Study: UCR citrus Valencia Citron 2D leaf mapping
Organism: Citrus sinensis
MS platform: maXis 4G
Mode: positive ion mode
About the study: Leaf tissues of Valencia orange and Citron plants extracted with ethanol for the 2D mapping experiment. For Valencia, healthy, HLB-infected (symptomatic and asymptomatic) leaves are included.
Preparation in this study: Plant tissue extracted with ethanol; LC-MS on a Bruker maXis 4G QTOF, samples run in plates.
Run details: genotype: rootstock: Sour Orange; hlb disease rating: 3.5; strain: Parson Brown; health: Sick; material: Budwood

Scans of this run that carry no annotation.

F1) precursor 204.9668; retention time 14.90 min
m/z = 114.966, 119.062, 125.988, 131.972, 135.075, 142.008, 160.018, 172.030, 181.951, 182.044, 183.036, 186.934, 186.952, 189.057, 190.043, 192.010, 192.035, 194.982
INTENSITY = 291, 132, 136, 186, 236, 146, 282, 245, 255, 132, 136, 136, 214, 146, 146, 132, 1000, 182

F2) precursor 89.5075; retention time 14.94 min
m/z = 77.902, 77.954, 86.004, 87.005
INTENSITY = 12, 11, 35, 1000

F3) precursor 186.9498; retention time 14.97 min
m/z = 90.944, 105.933, 113.963, 116.973, 117.979, 118.941, 119.950, 123.943, 128.945, 135.947, 136.953, 141.962, 145.929, 146.961, 153.958, 159.967, 163.942, 181.951
INTENSITY = 175, 480, 175, 162, 231, 524, 354, 148, 205, 236, 323, 236, 292, 249, 271, 271, 1000, 1000

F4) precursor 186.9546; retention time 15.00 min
m/z = 74.953, 90.948, 97.970, 105.934, 114.972, 118.943, 119.976, 123.946, 128.949, 135.948, 136.954, 145.929, 146.960, 153.958, 159.970, 161.972, 163.940, 181.951
INTENSITY = 305, 311, 181, 220, 421, 350, 381, 164, 427, 427, 381, 234, 339, 209, 249, 164, 946, 1000
